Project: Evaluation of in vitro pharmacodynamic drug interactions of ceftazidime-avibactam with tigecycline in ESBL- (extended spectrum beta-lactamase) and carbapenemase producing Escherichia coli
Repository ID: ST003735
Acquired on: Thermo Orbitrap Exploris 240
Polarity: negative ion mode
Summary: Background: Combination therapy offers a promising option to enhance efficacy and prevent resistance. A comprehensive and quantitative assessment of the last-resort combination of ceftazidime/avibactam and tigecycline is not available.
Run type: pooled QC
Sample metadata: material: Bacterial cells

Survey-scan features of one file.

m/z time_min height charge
146.9662 5.71 2.3e6 -
60.0174 5.73 2.7e6 -
60.0173 5.76 2.6e6 1
61.9884 5.79 4.6e6 -
132.8680 5.84 3.6e6 -
134.8653 5.85 2.5e6 -
61.9884 5.86 4.0e6 -
60.0174 5.86 2.5e6 1
60.0173 5.90 2.6e6 -
223.7985 5.92 3.7e6 -
221.8007 5.96 2.5e6 -
223.7984 5.97 3.9e6 -
60.0174 6.00 2.6e6 -
61.9884 6.01 2.2e6 -
61.9884 6.04 3.4e6 -
134.8654 6.04 2.9e6 -
132.8680 6.06 3.7e6 -
61.9884 6.09 4.1e6 -
224.7631 6.13 3.2e6 -
222.7651 6.15 4.1e6 -
214.7835 6.15 3.0e6 1
60.0173 6.15 2.8e6 -
61.9885 6.16 3.8e6 -
178.8155 6.18 5.9e6 -
61.9884 6.18 4.3e6 -
176.8176 6.18 3.5e6 -
180.8132 6.18 2.2e6 -
154.0578 6.22 8.6e6 -
61.9884 6.24 5.1e6 -
132.8680 6.24 3.5e6 -
61.9884 6.26 5.2e6 -
154.0578 6.28 9.6e6 1
218.1036 6.30 3.0e6 1
170.8335 6.31 4.4e6 -
197.8524 6.33 2.5e6 -
60.0174 6.37 2.4e6 -
61.9885 6.40 3.7e6 -
197.8524 6.45 4.6e6 -
195.8555 6.46 3.7e6 -
61.9885 6.47 3.0e6 -
170.8335 6.48 8.5e6 -
60.0174 6.48 2.7e6 -
60.0173 6.52 2.7e6 -
170.8335 6.53 9.0e6 1
223.7985 6.53 2.8e6 -
60.0174 6.57 2.5e6 -
170.8335 6.60 8.7e6 -
60.0173 6.60 2.8e6 1
61.9885 6.61 2.6e6 -
170.8336 6.63 8.7e6 1
61.9885 6.64 2.7e6 -
60.0174 6.68 2.6e6 -
61.9885 6.71 3.0e6 -
60.0174 6.71 2.5e6 -
121.0887 6.76 3.6e6 -
60.0173 6.76 2.6e6 -
121.0887 6.80 8.5e6 -
60.0174 6.80 2.5e6 1
61.9885 6.82 3.6e6 -
132.8681 6.83 3.4e6 -
170.8336 6.87 5.6e6 -
116.0719 6.90 3.0e6 1
61.9885 6.91 4.1e6 -
60.0174 6.91 2.6e6 1
121.0887 6.92 1.1e7 1
61.9885 6.93 3.7e6 -
121.0887 6.95 1.1e7 -
132.8680 6.95 3.3e6 -
61.9884 7.12 4.0e6 -
60.0174 7.12 2.5e6 -
119.0730 7.13 2.8e6 -
61.9885 7.14 4.4e6 -
61.9885 7.17 4.3e6 -
61.9884 7.22 4.5e6 -
119.0730 7.25 4.0e6 -
114.0562 7.25 2.6e6 1
141.0172 7.25 2.3e6 -
197.8082 7.26 1.3e7 1
195.8111 7.26 1.0e7 1
60.0174 7.26 2.9e6 -
60.0173 7.28 2.9e6 -
134.8651 7.29 4.1e6 -
132.8681 7.30 8.8e6 -
170.8335 7.31 8.0e7 1
168.8365 7.31 5.2e7 -
174.8289 7.31 1.4e7 -
176.8263 7.31 5.5e6 -
60.0173 7.31 2.5e6 -
162.8395 7.32 9.0e6 1
134.8949 7.32 2.5e6 -
162.8427 7.33 5.9e6 -
132.8681 7.34 6.8e6 -
164.8399 7.46 3.2e6 -
61.9885 7.49 4.3e6 -
186.0869 7.53 1.7e7 1
132.8681 7.53 5.4e6 -
128.0355 7.54 8.3e6 1
61.9884 7.55 5.0e6 -
168.8365 7.63 2.0e7 -
61.9885 7.64 4.5e6 -
164.8399 7.64 3.5e6 -
208.9348 7.64 3.2e6 -
132.8681 7.65 6.2e6 -
170.8335 7.67 4.3e7 -
168.8365 7.67 2.8e7 -
162.8394 7.67 1.0e7 1
160.8423 7.67 9.9e6 -
195.8111 7.67 4.8e6 1
173.8314 7.67 2.2e6 1
197.8081 7.68 6.2e6 1
60.0173 7.70 2.4e6 1
164.8399 7.73 3.4e6 -
60.0174 7.74 2.2e6 -
61.9884 7.76 3.5e6 -
61.9884 7.78 4.6e6 -
61.9884 7.80 4.0e6 -
61.9884 7.83 7.2e6 -
117.0195 7.88 3.8e6 1
61.9885 7.90 7.0e6 -
170.8335 7.94 1.3e7 -
61.9884 7.95 5.6e6 -
164.8398 7.96 2.9e6 -
168.8365 7.97 1.4e7 -
160.8423 7.98 6.7e6 -
162.8426 7.98 3.3e6 -
170.8335 7.99 2.3e7 1
132.8681 7.99 5.7e6 -
174.8293 7.99 4.4e6 -
142.9754 8.03 3.2e6 -
132.9466 8.07 3.4e6 1
60.0173 8.07 3.0e6 -
156.9911 8.09 7.9e7 1
352.9455 8.09 1.2e7 1
450.9226 8.09 8.2e6 1
142.9754 8.09 7.2e6 1
254.9681 8.09 3.9e6 1
157.9944 8.09 3.3e6 1
548.8992 8.09 3.1e6 1
60.0173 8.09 3.1e6 -
60.0174 8.15 2.7e6 -
60.0174 8.18 2.7e6 1
141.0172 8.22 3.4e6 -
60.0173 8.22 2.6e6 1
60.0174 8.25 2.6e6 1
60.0173 8.27 2.5e6 1
141.0172 8.28 3.5e6 -
132.8681 8.35 2.8e6 -
223.7985 8.35 2.6e6 -
60.0173 8.37 2.5e6 -
141.0171 8.41 3.3e6 -
132.8681 8.41 3.0e6 -
141.0171 8.48 3.3e6 -
61.9885 8.51 2.4e6 -
61.9885 8.54 2.6e6 -
61.9885 8.59 2.8e6 -
61.9884 8.64 2.8e6 -
132.8681 8.66 4.2e6 -
134.8655 8.66 4.2e6 -
60.0174 8.67 2.2e6 -
141.0171 8.70 3.2e6 -
170.8335 8.73 2.4e6 1
61.9884 8.74 3.0e6 -
146.9662 8.76 2.9e6 -
127.0014 8.79 9.0e6 -
60.0173 8.81 3.4e6 -
116.9727 8.82 2.5e6 -
209.0045 8.83 3.5e6 -
143.0213 8.83 3.1e6 -
141.0135 8.83 3.1e6 -
127.0015 8.84 2.2e7 1
291.0077 8.84 1.4e7 1
537.0169 8.84 1.1e7 1
633.0353 8.85 4.8e7 1
715.0382 8.85 2.7e7 -
455.0142 8.85 1.3e7 1
552.0359 8.85 1.3e7 1
797.0413 8.85 1.0e7 1
701.0224 8.85 4.0e6 1
838.0427 8.85 2.8e6 1
141.0171 8.86 3.5e8 1
387.0269 8.86 2.0e8 1
305.0233 8.86 1.8e8 -
469.0297 8.86 1.3e8 1
223.0202 8.86 6.0e7 1
373.0112 8.86 1.9e7 1
619.0196 8.86 6.6e6 1
551.0326 8.88 8.8e7 -
716.0416 8.88 6.1e6 1
61.2265 8.88 3.6e6 -
306.0267 8.89 1.4e7 1
60.0173 8.89 2.9e6 -
879.0442 8.90 4.5e6 1
141.0171 8.92 3.4e8 -
60.0173 8.93 2.9e6 -
174.0508 8.99 2.2e6 -
127.0015 9.03 1.6e7 -
60.0173 9.03 3.6e6 -
141.0171 9.04 2.3e8 -
60.0173 9.10 3.3e6 -
141.0171 9.15 1.1e8 -
204.0677 9.15 4.4e6 1
122.0646 9.15 3.1e6 -
122.0646 9.21 4.0e6 -
265.0751 9.22 3.1e6 1
60.0174 9.22 2.9e6 -
61.0182 9.22 2.2e6 -
127.0015 9.26 5.8e6 -
60.0174 9.26 2.9e6 -
221.0310 9.26 2.5e6 1
60.0173 9.33 2.9e6 -
141.0171 9.39 4.4e7 -
61.9885 9.47 3.1e6 -
141.0171 9.51 3.4e7 -
60.0174 9.51 2.5e6 -
61.9884 9.59 3.4e6 -
141.0171 9.61 2.6e7 -
61.9885 9.61 3.3e6 -
61.9885 9.66 3.2e6 -
132.8681 9.66 2.6e6 -
60.0173 9.68 2.6e6 -
146.9662 9.71 5.1e6 -
61.9884 9.71 3.9e6 -
60.0173 9.74 2.6e6 -
61.9885 9.75 4.1e6 -
61.9884 9.80 4.5e6 -
146.9662 9.82 5.5e6 -
141.0171 9.83 1.6e7 -
61.9884 9.83 4.3e6 -
60.0174 9.83 2.6e6 -
60.0173 9.85 2.6e6 -
132.8681 9.92 2.5e6 -
60.0174 9.94 2.5e6 -
61.9885 9.97 3.3e6 -
132.8681 9.97 2.6e6 -
60.0174 9.98 2.4e6 -
60.0174 10.06 2.5e6 1
108.0426 10.12 2.5e6 -
141.0171 10.13 1.0e7 -
60.0173 10.13 2.5e6 -
61.9884 10.14 4.1e6 -
193.0202 10.14 2.5e6 -
108.0426 10.16 5.1e6 -
61.9885 10.16 4.0e6 -
60.0174 10.16 2.5e6 -
61.9884 10.23 4.0e6 -
60.0173 10.25 2.6e6 1
141.0171 10.27 8.9e6 1
141.0171 10.29 9.0e6 1
60.0174 10.30 2.5e6 -
60.0173 10.33 2.4e6 -
60.0174 10.35 2.5e6 1
61.9884 10.36 4.2e6 -
60.0173 10.37 2.5e6 1
61.9884 10.43 4.2e6 -
61.9884 10.45 4.4e6 -
60.0174 10.45 2.3e6 -
132.8681 10.45 2.3e6 -
61.9885 10.49 4.2e6 -
141.0171 10.51 7.4e6 1
60.0173 10.52 2.4e6 -
60.0173 10.58 2.4e6 -
60.0174 10.63 2.4e6 1
61.9884 10.64 4.6e6 -
60.0173 10.66 2.5e6 -
61.9884 10.69 4.4e6 -
141.0172 10.74 6.2e6 -
60.0173 10.75 2.4e6 -
141.0171 10.82 5.9e6 -
61.9884 10.82 4.6e6 -
146.9662 10.82 2.4e6 -
141.0171 10.85 5.7e6 -
61.9884 10.85 4.7e6 -
61.9885 10.87 4.5e6 -
60.0174 10.87 2.3e6 1
61.9884 10.92 4.8e6 -
60.0173 10.92 2.4e6 1
60.0173 10.99 2.3e6 -
61.9885 11.00 4.7e6 -
60.0173 11.01 2.4e6 1
141.0172 11.06 5.2e6 -
61.9885 11.06 4.7e6 -
60.0173 11.06 2.4e6 -
141.0171 11.16 4.8e6 -
61.9884 11.17 5.1e6 -
61.9884 11.18 5.1e6 -
60.0173 11.24 2.8e6 -
306.0768 11.26 3.5e7 1
346.0563 11.26 8.2e6 1
61.9884 11.35 5.1e6 -
60.0174 11.37 2.5e6 -
60.0173 11.39 2.7e6 -
134.8948 11.43 2.2e6 -
662.1020 11.45 5.8e6 1
60.0174 11.45 2.4e6 -
61.9885 11.47 3.8e6 -
403.5565 11.49 2.3e6 2
146.0461 11.51 3.9e7 1
151.0628 11.51 1.9e7 1
183.9710 11.51 2.3e6 1
61.9884 11.54 4.7e6 -
136.0438 11.54 2.5e6 -
60.0173 11.55 2.5e6 -
136.0438 11.56 6.0e6 -
134.8949 11.57 2.7e6 -
136.0439 11.59 7.8e6 -
61.9885 11.61 5.0e6 -
194.9061 11.61 3.3e6 -
136.0439 11.63 7.6e6 -
134.8949 11.64 3.0e6 -
60.0173 11.65 2.6e6 1
61.9885 11.69 5.4e6 -
134.8950 11.70 2.3e6 -
323.0291 11.72 2.4e6 1
61.9885 11.73 5.1e6 -
257.0782 11.73 4.9e6 1
136.0439 11.73 3.9e6 -
60.0173 11.76 2.5e6 -
60.0173 11.78 2.3e6 -
117.0195 11.86 8.1e6 -
117.0195 11.87 1.3e7 -
61.9884 11.88 4.2e6 -
60.0174 11.89 2.5e6 -
117.0196 11.90 2.4e7 -
61.9885 11.90 4.2e6 -
117.0195 11.92 3.7e7 -
73.0296 11.94 4.3e6 -
60.0173 11.94 2.8e6 -
118.0228 11.97 3.1e6 -
117.0195 11.98 7.0e7 1
60.0174 11.98 2.7e6 -
73.0296 11.99 6.3e6 1
117.0195 12.00 6.9e7 1
61.9885 12.03 4.0e6 -
141.0171 12.04 2.9e6 -
61.9885 12.07 4.7e6 -
606.0747 12.10 2.4e6 1
194.9061 12.10 2.3e6 -
60.0173 12.11 2.4e6 -
61.9884 12.13 4.8e6 -
60.0173 12.14 2.3e6 -
141.0171 12.15 3.0e6 -
61.9884 12.16 5.2e6 -
60.0174 12.21 2.3e6 1
61.9885 12.24 5.2e6 -
141.0172 12.29 2.9e6 -
61.9885 12.30 5.4e6 -
60.0174 12.31 2.3e6 -
61.9885 12.35 5.3e6 -
60.0173 12.37 2.4e6 -
382.5513 12.38 4.1e6 2
147.0301 12.39 2.6e6 -
61.9885 12.40 5.5e6 -
194.9061 12.44 4.8e6 -
196.8951 12.45 6.3e6 -
96.9697 12.46 9.5e6 -
96.9697 12.47 8.4e6 -
60.0173 12.47 2.6e6 -
196.8951 12.48 1.1e7 1
194.9467 12.49 2.7e6 -
96.9697 12.51 9.5e6 -
61.9884 12.57 2.9e6 -
96.9697 12.58 5.9e6 -
194.9061 12.60 4.7e6 -
61.9884 12.60 3.2e6 -
61.9884 12.64 4.2e6 -
61.9885 12.66 3.8e6 -
194.9061 12.68 4.7e6 -
60.0173 12.68 2.5e6 1
565.0482 12.70 1.1e7 1
426.0230 12.70 5.3e6 1
61.9885 12.74 4.6e6 -
61.9884 12.75 4.9e6 -
61.9885 12.77 5.4e6 -
322.0450 12.78 2.5e6 1
60.0174 12.79 2.2e6 -
61.9885 12.81 5.7e6 -
61.9884 12.84 5.6e6 -
247.0310 12.85 4.4e6 -
60.0173 12.85 2.4e6 -
141.0172 12.85 2.4e6 -
61.9885 12.92 5.8e6 -
60.0173 12.93 2.4e6 1
141.0172 13.00 2.2e6 -
61.9885 13.08 5.9e6 -
60.0174 13.10 2.3e6 -
61.9885 13.14 6.0e6 -
61.9885 13.22 6.0e6 -
61.9884 13.26 5.2e6 -
60.0173 13.26 2.3e6 1
141.0172 13.26 2.3e6 -
60.0174 13.30 2.3e6 1
60.0173 13.34 2.3e6 -
61.9885 13.36 6.0e6 -
60.0173 13.38 2.4e6 -
61.9884 13.43 6.0e6 -
194.9061 13.44 6.2e6 -
194.9061 13.48 9.2e6 -
96.9602 13.48 2.8e6 -
60.0173 13.52 2.3e6 -
61.9884 13.57 6.0e6 -
